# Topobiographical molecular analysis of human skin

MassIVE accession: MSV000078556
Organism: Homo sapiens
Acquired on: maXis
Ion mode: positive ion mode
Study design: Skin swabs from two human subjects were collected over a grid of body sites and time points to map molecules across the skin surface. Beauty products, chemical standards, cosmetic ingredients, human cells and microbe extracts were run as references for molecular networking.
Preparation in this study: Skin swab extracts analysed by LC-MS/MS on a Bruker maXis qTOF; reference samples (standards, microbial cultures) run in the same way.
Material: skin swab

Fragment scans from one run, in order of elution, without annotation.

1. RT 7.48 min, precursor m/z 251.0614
Major (> 33 %): 152.0628 104.0458 219.1562 153.0868 153.0669 176.9824 180.0665 221.1503 154.0822
Moderate (8–33 %): 233.0384

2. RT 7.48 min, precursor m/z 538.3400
Major (> 33 %): 457.3502
Moderate (8–33 %): 458.3536 177.1091 459.3508
Minor (≤ 8 %): 133.0866 232.1280 199.1257 536.3230 276.1525 221.1371 368.8882 102.0659 286.2125 309.2826 535.3190 155.0956 344.2591 146.0925 177.1465 293.2343 210.1139 358.3300 435.2143 475.9855 194.1955 252.1620 258.1482 314.0876

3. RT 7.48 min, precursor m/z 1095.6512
Major (> 33 %): 559.2891 560.2869
Moderate (8–33 %): 604.3189 457.3456 561.2835 603.3185 439.3294 576.8196 501.3798 458.3479 532.3428 1093.7830 1092.7573 157.0803 117.0937
Minor (≤ 8 %): 265.2527 663.2382 735.3775 393.2176 499.3536 603.6785 269.1297 367.3396 649.4436 1057.4113 116.0676 501.4400 553.2480

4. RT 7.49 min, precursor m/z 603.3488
Major (> 33 %): 523.4189 142.9371 524.4517 177.1100 499.3585 309.2774 311.2888 524.3661 483.3616 283.2611 133.0829 314.2778 525.4510 265.1026 601.2902 601.3760 523.3660 397.3137 447.2413 599.4289 600.4198 125.9397 523.5376 600.9217 600.3635 152.1069 193.0443 244.0451

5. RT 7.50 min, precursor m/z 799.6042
Major (> 33 %): 283.2627
Moderate (8–33 %): 284.2669 133.0863 251.0461
Minor (≤ 8 %): 391.2032 177.1141 365.1378 797.5377 735.4945 221.1341 333.1920 408.2205 413.2680 795.5647 457.2872 457.3269 392.2114 391.2775 89.0607 313.3093 413.1807 455.2571 188.1068 327.2798 786.5664 427.2435 559.3063 597.3643

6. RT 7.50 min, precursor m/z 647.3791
Major (> 33 %): 527.3916 528.3953
Moderate (8–33 %): 142.9372 287.1483 239.0846 312.3001 283.2668 337.1039 195.0561 286.2040 529.3802 529.4160 644.4474 214.1579 255.1415 568.4811 243.1203 270.8349 434.3271 185.0805 370.2527 389.2901 485.2517 528.1239 347.2514 397.2543 497.3436 133.0844

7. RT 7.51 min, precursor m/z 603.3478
Major (> 33 %): 523.4238 524.4479 133.0857 483.3694
Moderate (8–33 %): 195.0647 142.9379 484.3654 239.0857 525.4448 485.3667 175.1316 601.4268 391.2950 213.1114 523.3691 311.2925 347.2483 365.1349 435.3068 284.2682 327.2001 439.3577 299.7315 455.3355 241.2516 328.2123 367.2823 177.1113

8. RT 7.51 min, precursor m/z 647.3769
Major (> 33 %): 527.3895 528.3906
Moderate (8–33 %): 142.9377 239.0845 567.3843 195.0593 311.2947 243.1268 303.2233 309.2858 367.2724 287.1474 543.3812 435.2988 483.3635 501.3775 131.0804 240.0950 265.0988 286.2090 544.3784 129.1030 251.1620 353.1517 279.2956 183.0884 255.1434 255.1922

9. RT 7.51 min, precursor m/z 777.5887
Major (> 33 %): 133.0858 177.1083 677.4764
Moderate (8–33 %): 774.5951 134.0919 117.0905 221.1363 168.1078 769.5352 333.1915 124.0796 679.4747 222.1405 678.4910 775.5958 759.4429 199.1261 540.3008 681.5441 683.5283 175.1279 201.1216 464.1703 617.3740 774.8302 175.0952 743.4230 769.0321

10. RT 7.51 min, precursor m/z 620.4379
Major (> 33 %): 540.4445 541.4474 523.4201
Moderate (8–33 %): 545.4073 542.4502 524.4246
Minor (≤ 8 %): 311.2933 133.0819 327.1967 297.2790 179.0009 617.2831 241.2504 136.0895 127.0712 439.3674 618.3003 481.2744 571.8688 607.4357 177.1120 435.3883 539.3031 541.3504 455.3401 525.4327 98.0607 111.0446

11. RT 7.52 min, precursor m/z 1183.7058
Major (> 33 %): 603.3152 604.3182
Moderate (8–33 %): 605.3178 647.3477 501.3801 502.3804 648.3511 503.3680
Minor (≤ 8 %): 524.3566 484.3705 654.8064 411.2242 606.3174 1180.2178 496.4226 1177.0848 185.1196 581.3286 587.4925 881.4443 901.7110 483.3682 649.3482 1179.7300 523.3729 641.2967 545.4152 597.2939

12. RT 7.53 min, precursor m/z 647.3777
Major (> 33 %): 527.3934 528.3914
Moderate (8–33 %): 239.0872 265.1019 568.4728 142.9380 567.4459 543.3885 567.3829 237.0690 347.2558 311.2946 107.0076 241.1001 568.3932 133.0876 243.1155 124.9922 642.4214 177.1111 309.1255 287.1449 479.3338 483.3640 327.2033 193.0384 195.0609 265.1684
